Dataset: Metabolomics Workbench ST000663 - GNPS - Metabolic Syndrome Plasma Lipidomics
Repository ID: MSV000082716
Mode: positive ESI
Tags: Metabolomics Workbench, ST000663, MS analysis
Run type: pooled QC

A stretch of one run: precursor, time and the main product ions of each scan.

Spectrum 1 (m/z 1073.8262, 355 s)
621.4951 (74), 704.5762 (39), 725.5528 (394), 726.5552 (40), 830.5632 (64), 865.5057 (109), 953.4271 (23), 1013.5198 (24), 1039.0439 (48), 1073.8141 (999)

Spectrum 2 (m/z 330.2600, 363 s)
67.0580 (17), 79.0553 (21), 88.1177 (27), 91.0555 (669), 95.0880 (34), 109.1026 (19), 119.0797 (26), 125.0978 (28), 133.0981 (16), 149.0234 (999), 157.1007 (18), 165.1315 (38), 205.0857 (325), 211.1334 (31), 239.0692 (77), 259.1958 (40), 277.2107 (109), 277.2199 (18), 295.2159 (17), 295.2288 (57), 313.1435 (575), 313.2354 (40)

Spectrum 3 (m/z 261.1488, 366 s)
98.9765 (999), 99.9799 (280), 116.9853 (63), 139.9982 (137), 140.0141 (23), 141.0066 (80), 141.0366 (34), 158.9968 (240), 159.0283 (292), 159.9991 (98), 160.0487 (73), 201.0229 (55), 201.0549 (55)

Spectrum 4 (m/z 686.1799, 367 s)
73.0481 (15), 207.0340 (39), 223.0638 (94), 225.0430 (22), 266.9986 (114), 268.9771 (16), 281.0503 (192), 285.0060 (40), 297.0836 (86), 299.0602 (44), 341.0160 (30), 355.0689 (999), 371.0998 (881), 373.0823 (53), 429.0855 (80), 447.0989 (11), 669.1623 (16), 684.0372 (14), 686.1796 (716)

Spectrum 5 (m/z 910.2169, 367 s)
223.0637 (70), 281.0481 (223), 355.0656 (359), 371.0893 (54), 371.1155 (144), 415.0441 (146), 429.0849 (252), 489.0424 (152), 505.0658 (63), 505.0866 (105), 563.0708 (163), 579.1109 (113), 637.0854 (335), 653.1042 (72), 653.1339 (112), 808.5496 (80), 813.5653 (107), 875.1733 (379), 879.0074 (167), 880.0015 (139), 888.0426 (112), 910.2122 (999)

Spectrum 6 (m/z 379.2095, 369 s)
149.0225 (373), 154.9362 (182), 172.9413 (137), 196.9488 (29), 214.9524 (999), 232.9650 (223), 256.9664 (67), 256.9782 (67), 257.0019 (100), 258.9623 (218), 275.0041 (104), 276.9935 (70)

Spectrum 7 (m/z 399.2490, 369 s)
98.9750 (31), 101.0973 (46), 180.9790 (41), 199.0704 (87), 199.0815 (44), 256.9648 (489), 274.9760 (128), 299.1609 (379), 338.8742 (57), 338.9676 (406), 356.9816 (58), 381.3176 (120), 399.2462 (999)

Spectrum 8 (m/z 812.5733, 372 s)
184.0740 (94), 185.0805 (14), 186.0752 (7), 341.3010 (8), 425.2457 (9), 497.2641 (22), 556.3429 (7), 623.4791 (25), 623.5095 (18), 627.0958 (11), 627.5254 (88), 627.5618 (16), 629.5079 (156), 753.4813 (37), 753.5133 (48), 804.5349 (12), 805.5540 (8), 806.5494 (16), 812.5806 (999)

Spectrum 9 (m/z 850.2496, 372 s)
221.0840 (31), 223.0634 (86), 266.9980 (77), 281.0512 (194), 285.0095 (26), 297.0819 (89), 299.0618 (55), 341.0180 (213), 355.0697 (829), 359.0270 (53), 371.1008 (692), 389.1110 (21), 415.0362 (45), 429.0878 (363), 445.1188 (435), 463.1298 (19), 503.1056 (133), 519.1366 (83), 577.1235 (64), 593.1536 (20), 815.2106 (311), 850.2458 (999)

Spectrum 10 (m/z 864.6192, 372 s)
184.0720 (131), 297.0796 (13), 299.0697 (12), 341.0264 (17), 355.0645 (78), 359.0229 (18), 371.0995 (30), 415.0394 (22), 429.0749 (30), 445.1189 (26), 526.3298 (36), 608.3083 (16), 619.0339 (11), 641.8788 (14), 669.4161 (19), 745.4507 (15), 804.5408 (35), 804.5815 (20), 806.5644 (999), 806.6359 (15), 828.5540 (16), 864.6210 (142)

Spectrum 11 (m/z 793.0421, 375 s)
184.0733 (911), 185.0775 (111), 597.4662 (61), 597.4897 (98), 621.4861 (194), 622.4796 (66), 721.4725 (122), 722.4910 (64), 745.4752 (175), 746.4800 (158), 758.5693 (270), 759.5802 (187), 760.5606 (62), 780.5516 (857), 781.5562 (450), 782.5640 (573), 783.5694 (999), 784.5756 (983), 785.5736 (490), 786.5603 (99), 786.5930 (102), 793.0474 (311)

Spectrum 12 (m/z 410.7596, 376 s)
71.0864 (16), 86.0996 (33), 121.0269 (12), 124.9982 (23), 149.0233 (129), 150.0275 (62), 151.0034 (14), 151.0300 (24), 162.9468 (15), 163.0179 (17), 167.0312 (13), 169.0440 (11), 195.1264 (19), 295.1985 (42), 313.2078 (12), 315.1791 (12), 343.1947 (999), 361.2162 (19), 393.2245 (33), 393.2945 (65), 393.3169 (27), 410.7596 (250)

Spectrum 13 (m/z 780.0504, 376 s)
184.0734 (491), 185.0769 (45), 758.5657 (946), 759.5696 (999), 760.5761 (226), 780.0507 (21)

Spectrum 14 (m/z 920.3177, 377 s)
88.1138 (999), 502.3329 (192), 596.9891 (534), 758.5795 (157), 782.5748 (159), 898.0233 (342), 898.0551 (285)

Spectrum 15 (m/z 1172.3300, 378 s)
184.0724 (36), 597.4947 (16), 598.5007 (27), 621.4896 (31), 622.4909 (10), 721.4738 (21), 722.4949 (15), 745.4776 (55), 758.5654 (151), 759.5765 (35), 760.5594 (27), 765.9655 (12), 780.5483 (624), 781.5557 (379), 782.5633 (290), 783.5643 (40), 793.5612 (28), 804.5172 (29), 804.5502 (490), 805.5609 (202), 806.5486 (14), 1172.3330 (999)

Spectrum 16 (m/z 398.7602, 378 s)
86.0973 (29), 124.9989 (20), 162.9467 (52), 163.0180 (33), 295.1938 (134), 313.2075 (36), 318.1854 (24), 319.1944 (999), 319.2227 (16), 337.2057 (218), 398.7652 (238)

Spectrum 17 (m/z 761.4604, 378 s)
86.0980 (23), 125.0004 (74), 184.0735 (999), 185.0759 (387), 186.0781 (260), 187.0791 (26), 758.5670 (82), 759.1074 (25)

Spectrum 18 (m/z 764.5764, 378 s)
184.0733 (16), 253.2502 (23), 313.2733 (11), 327.2855 (17), 340.2852 (14), 354.2820 (13), 502.3291 (15), 508.3328 (11), 575.5022 (98), 577.6624 (13), 579.5333 (999), 581.5122 (48), 623.5001 (819), 623.5577 (11), 705.4947 (35), 762.0870 (14)

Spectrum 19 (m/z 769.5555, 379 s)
146.9825 (26), 184.0737 (276), 185.0801 (12), 465.2348 (19), 478.3361 (56), 502.3139 (20), 502.3386 (75), 575.5001 (32), 575.5178 (16), 579.5272 (63), 580.5369 (213), 597.4832 (78), 721.4590 (123), 721.4844 (72), 721.5182 (24), 758.5646 (999), 758.6177 (15), 760.5508 (48), 760.5845 (34), 761.5588 (19), 761.5809 (25), 769.5522 (295)

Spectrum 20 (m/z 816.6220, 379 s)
184.0731 (131), 758.5637 (999), 816.6146 (158)

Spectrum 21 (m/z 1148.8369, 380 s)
184.0722 (26), 598.4777 (18), 721.4762 (30), 756.1002 (12), 758.5641 (999), 759.5652 (55), 780.5468 (210), 781.5524 (121), 1148.8322 (211)

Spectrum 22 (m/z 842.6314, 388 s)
184.0728 (118), 659.5009 (10), 784.5822 (999), 842.6335 (243)

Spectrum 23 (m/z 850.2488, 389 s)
221.0902 (26), 223.0648 (52), 281.0482 (111), 297.0804 (28), 341.0138 (110), 355.0713 (430), 371.0889 (135), 371.1057 (181), 429.0609 (14), 429.0861 (140), 429.1245 (22), 445.1205 (172), 503.0984 (52), 503.1262 (39), 519.1440 (48), 575.5106 (17), 790.5749 (49), 806.5512 (79), 806.6053 (20), 807.5685 (30), 815.2060 (180), 850.2438 (999)

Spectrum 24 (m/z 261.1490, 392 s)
56.9692 (36), 98.9766 (999), 99.9800 (519), 116.9869 (156), 139.9983 (114), 141.0043 (665), 158.9951 (273), 159.0336 (303), 160.0122 (122), 160.0392 (396), 201.0277 (307), 201.0801 (68)

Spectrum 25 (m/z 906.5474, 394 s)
341.0106 (14), 355.0687 (73), 429.0840 (16), 661.0166 (30), 787.4543 (33), 846.4860 (45), 846.5323 (79), 906.5455 (999)

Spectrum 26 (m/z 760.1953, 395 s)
86.0995 (42), 125.0004 (63), 184.0735 (852), 185.0767 (181), 223.0639 (116), 267.0007 (75), 281.0535 (127), 297.0846 (74), 299.0605 (47), 341.0313 (71), 355.0671 (434), 355.0885 (50), 371.1035 (443), 373.0824 (38), 429.0882 (215), 445.1239 (142), 503.1062 (155), 570.5256 (47), 694.5314 (61), 731.6199 (36), 753.5718 (66), 760.1998 (999)

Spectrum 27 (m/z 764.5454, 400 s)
146.9793 (17), 184.0723 (160), 185.0774 (67), 186.0804 (55), 187.0779 (40), 253.2493 (20), 340.2753 (31), 413.2649 (18), 512.3019 (16), 559.5117 (52), 577.6759 (22), 579.5333 (999), 581.4864 (13), 623.4987 (18), 705.4850 (259), 707.5183 (72), 760.5759 (20), 761.5682 (25), 761.5893 (59), 762.1187 (42)

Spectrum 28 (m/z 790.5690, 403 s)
146.9802 (9), 184.0706 (10), 237.0765 (34), 281.0525 (31), 355.0711 (68), 359.0133 (9), 371.1008 (68), 415.0406 (12), 429.0837 (51), 445.1160 (42), 503.1037 (29), 519.1382 (22), 585.5396 (15), 605.5510 (40), 607.5034 (33), 725.1616 (8), 731.4965 (209), 739.4502 (9), 741.1666 (12), 741.1956 (17), 782.5593 (28), 790.5698 (999)

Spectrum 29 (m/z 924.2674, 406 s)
221.0846 (29), 223.0634 (56), 266.9988 (59), 281.0511 (140), 285.0097 (22), 297.0826 (60), 299.0612 (37), 341.0179 (185), 355.0697 (598), 359.0279 (47), 371.1011 (653), 415.0365 (34), 429.0882 (548), 445.1191 (419), 503.1064 (95), 519.1375 (90), 577.1251 (25), 651.1375 (39), 873.1968 (19), 889.2288 (330), 921.2911 (18), 924.2642 (999)

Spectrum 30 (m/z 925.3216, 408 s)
223.0633 (107), 266.9992 (100), 281.0509 (237), 282.0516 (113), 297.0820 (99), 299.0612 (64), 341.0173 (301), 342.0179 (181), 355.0698 (999), 356.0708 (697), 359.0285 (73), 371.1009 (980), 372.1018 (697), 429.0882 (739), 430.0891 (668), 445.1192 (541), 446.1200 (520), 503.1054 (101), 504.1058 (138), 519.1369 (96), 520.1370 (127), 890.2296 (799)
